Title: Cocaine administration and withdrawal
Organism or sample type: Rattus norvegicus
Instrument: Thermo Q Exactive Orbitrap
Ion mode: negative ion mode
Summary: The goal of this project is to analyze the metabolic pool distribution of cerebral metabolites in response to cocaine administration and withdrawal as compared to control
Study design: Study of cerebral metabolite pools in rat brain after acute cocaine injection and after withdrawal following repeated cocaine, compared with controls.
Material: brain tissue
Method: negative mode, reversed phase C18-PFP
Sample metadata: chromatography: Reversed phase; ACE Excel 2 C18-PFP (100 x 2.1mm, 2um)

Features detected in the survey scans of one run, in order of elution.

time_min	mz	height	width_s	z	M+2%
0.53	356.1	9.7e3	2	-	-
0.53	291.1	7.1e3	3	1	-
0.54	340.0	1.8e4	2	-	-
0.54	489.9	6.1e3	2	-	-
0.55	298.0	3.4e4	2	1	-
0.55	167.0	2.6e4	2	1	-
0.55	205.1	2.0e4	2	-	-
0.55	400.9	1.9e4	2	1	12
0.55	304.1	1.9e4	3	1	-
0.55	418.9	1.3e4	2	-	-
0.55	127.0	1.2e4	2	-	-
0.55	191.0	7.4e3	2	-	-
0.55	371.0	6.9e3	3	-	-
0.55	383.0	6.8e3	2	1	-
0.56	185.0	4.5e4	2	-	-
0.56	579.0	1.5e4	2	1	-
0.56	445.0	6.5e3	2	-	-
0.58	282.0	4.9e4	3	-	-
0.58	343.1	2.3e4	2	-	-
0.58	139.0	1.3e4	2	-	-
0.58	748.5	7.1e3	1	-	-
0.59	488.6	4.9e4	1	-	-
0.59	176.9	4.8e4	2	-	-
0.59	471.9	4.2e4	2	-	-
0.59	199.1	4.2e4	2	-	-
0.59	464.6	4.0e4	2	-	-
0.59	131.1	3.4e4	2	-	-
0.59	560.0	3.2e4	2	-	-
0.59	129.0	3.1e4	3	-	-
0.59	372.1	2.9e4	2	-	-
0.59	569.7	2.4e4	2	1	-
0.59	261.1	2.1e4	3	-	-
0.59	232.1	1.7e4	4	-	-
0.59	103.0	1.4e4	2	-	-
0.59	344.0	1.0e4	2	-	-
0.59	169.1	9.4e3	2	-	-
0.59	445.9	8.0e3	1	-	-
0.59	231.1	7.9e3	2	-	-
0.59	593.1	4.0e4	2	-	-
0.59	188.1	3.9e4	2	-	-
0.59	433.8	3.7e4	2	-	-
0.59	289.1	3.4e4	4	-	-
0.59	87.0	2.8e4	3	-	-
0.59	387.0	2.7e4	2	-	-
0.59	115.0	2.7e4	4	-	-
0.59	255.1	2.4e4	3	-	-
0.59	161.1	2.4e4	2	-	-
0.59	528.7	1.8e4	3	-	-
0.59	601.1	1.4e4	2	-	-
0.59	130.3	1.3e4	2	-	-
0.59	85.1	1.2e4	3	-	-
0.59	327.0	1.1e4	2	-	-
0.59	163.1	8.1e3	2	-	-
0.59	424.6	7.9e3	3	-	-
0.59	155.1	7.4e3	2	-	-
0.59	461.0	6.8e3	2	1	-
0.60	714.7	5.1e4	2	-	-
0.60	855.8	4.7e4	1	-	-
0.60	757.8	4.4e4	1	-	-
0.60	715.8	4.3e4	1	-	-
0.60	355.9	4.3e4	1	-	-
0.60	574.8	4.1e4	3	-	-
0.60	246.1	3.5e4	2	-	-
0.60	678.8	2.8e4	4	-	-
0.60	260.1	2.5e4	3	-	-
0.60	898.9	2.4e4	2	-	-
0.60	819.6	2.0e4	3	-	-
0.60	953.7	1.7e4	2	-	-
0.60	875.7	1.5e4	2	-	-
0.60	313.0	1.4e4	1	-	-
0.60	558.8	1.4e4	1	-	-
0.60	637.8	1.2e4	2	-	-
0.60	735.8	1.0e4	1	-	-
0.60	539.7	8.0e3	1	-	-
0.60	354.0	6.3e3	2	-	-
0.61	113.0	4.8e4	2	-	-
0.61	800.9	4.7e4	2	1	-
0.61	702.8	4.5e4	1	-	-
0.61	568.0	3.8e4	2	-	-
0.61	132.1	3.7e4	2	-	-
0.61	895.9	3.6e4	2	-	-
0.61	941.0	3.6e4	4	-	-
0.61	241.1	3.6e4	2	1	-
0.61	378.9	3.4e4	2	-	-
0.61	820.9	3.2e4	1	-	-
0.61	617.9	2.9e4	2	-	-
0.61	659.8	2.9e4	2	-	-
0.61	777.7	2.6e4	6	-	-
0.61	983.9	2.5e4	5	1	-
0.61	885.1	2.5e4	2	-	-
0.61	613.8	2.2e4	2	-	-
0.61	679.8	2.2e4	3	-	-
0.61	756.8	2.1e4	1	-	-
0.61	941.7	2.1e4	2	1	-
0.61	515.4	2.0e4	2	-	-
0.61	111.1	2.0e4	2	-	-
0.61	992.8	1.8e4	1	1	-
0.61	919.7	1.8e4	2	-	-
0.61	591.9	1.7e4	4	-	-
0.61	681.0	1.6e4	2	-	-
0.61	848.8	1.2e4	2	-	-
0.61	265.0	9.7e3	3	-	-
0.61	943.8	9.2e3	3	-	-
0.61	687.8	9.0e3	2	-	-
0.61	959.4	8.8e3	2	-	-
0.61	517.2	8.0e3	1	-	-
0.61	107.1	7.9e3	2	-	-
0.61	553.5	7.1e3	3	-	-
0.61	604.8	5.1e4	1	-	-
0.61	505.9	4.6e4	2	-	-
0.61	652.9	4.5e4	2	-	-
0.61	927.9	4.5e4	2	1	-
0.61	744.9	4.5e4	2	1	-
0.61	793.8	4.2e4	2	-	-
0.61	666.9	4.2e4	3	-	-
0.61	842.8	3.7e4	2	-	-
0.61	849.9	3.4e4	4	-	-
0.61	659.0	3.4e4	2	-	-
0.61	604.0	3.4e4	5	-	-
0.61	840.0	3.2e4	1	-	-
0.61	788.0	3.1e4	3	1	-
0.61	937.9	3.1e4	4	-	-
0.61	581.9	3.0e4	6	-	-
0.61	701.9	3.0e4	3	-	-
0.61	463.1	2.6e4	4	-	-
0.61	127.1	2.4e4	2	-	-
0.61	160.1	2.3e4	2	-	-
0.61	750.9	2.3e4	3	-	-
0.61	934.9	2.3e4	2	-	-
0.61	982.8	2.2e4	2	-	-
0.61	483.0	2.0e4	3	-	-
0.61	477.8	2.0e4	2	-	-
0.61	228.1	1.9e4	2	-	-
0.61	836.1	1.8e4	2	-	-
0.61	948.0	1.8e4	2	-	-
0.61	813.1	1.4e4	4	-	-
0.61	662.7	1.3e4	2	-	-
0.61	295.0	1.3e4	4	-	-
0.61	759.9	1.2e4	2	-	-
0.61	887.6	1.2e4	3	-	-
0.61	880.0	8.1e3	3	-	-
0.62	711.9	4.5e4	2	1	-
0.62	154.1	4.1e4	2	-	-
0.62	541.9	3.9e4	4	-	-
0.62	484.0	2.7e4	2	-	-
0.62	797.8	2.6e4	4	-	-
0.62	637.0	2.2e4	1	-	-
0.62	176.1	1.6e4	3	-	-
0.62	626.2	1.0e4	3	-	-
0.62	190.1	7.3e3	3	-	-
0.63	515.9	4.3e4	2	-	-
0.63	447.8	3.3e4	3	-	-
0.63	309.1	3.2e4	2	-	-
0.63	364.1	2.4e4	4	-	-
0.63	342.0	4.6e4	2	-	-
0.63	253.1	2.9e4	5	-	-
0.63	272.1	2.4e4	2	-	-
0.63	355.2	2.2e4	5	-	-
0.63	970.7	2.0e4	6	-	-
0.63	640.8	1.6e4	6	-	-
0.63	480.1	1.6e4	4	-	-
0.63	754.3	1.3e4	4	-	-
0.64	292.0	4.3e4	2	-	-
0.64	451.2	4.3e4	2	1	-
0.64	271.1	4.1e4	2	-	-
0.64	200.9	4.1e4	4	-	-
0.64	628.1	3.4e4	2	-	-
0.64	726.9	3.3e4	2	-	-
0.64	978.8	3.1e4	5	-	-
0.64	429.1	3.0e4	3	-	-
0.64	657.7	3.0e4	5	-	-
0.64	728.9	3.0e4	4	-	-
0.64	413.1	2.9e4	2	-	-
0.64	324.1	2.9e4	5	-	-
0.64	330.0	2.9e4	3	-	-
0.64	942.4	2.9e4	5	-	-
0.64	792.0	2.9e4	3	1	-
0.64	796.8	2.7e4	2	-	-
0.64	899.6	2.7e4	6	1	-
0.64	646.0	2.7e4	5	-	-
0.64	230.1	2.6e4	2	-	-
0.64	448.9	2.6e4	4	-	-
0.64	930.9	2.6e4	3	1	-
0.64	838.8	2.4e4	2	-	-
0.64	339.0	2.3e4	5	-	-
0.64	971.7	2.2e4	4	1	-
0.64	507.0	2.2e4	6	-	-
0.64	273.0	2.2e4	4	-	-
0.64	827.9	2.2e4	1	-	-
0.64	835.7	2.2e4	5	-	-
0.64	593.9	2.2e4	5	-	-
0.64	590.0	2.1e4	4	-	-
0.64	503.0	2.1e4	3	-	-
0.64	987.1	2.1e4	2	-	-
0.64	776.0	2.0e4	3	-	-
0.64	247.0	2.0e4	4	-	-
0.64	636.0	1.9e4	4	-	-
0.64	407.8	1.9e4	2	-	-
0.64	786.0	1.9e4	3	-	-
0.64	841.9	1.9e4	2	-	-
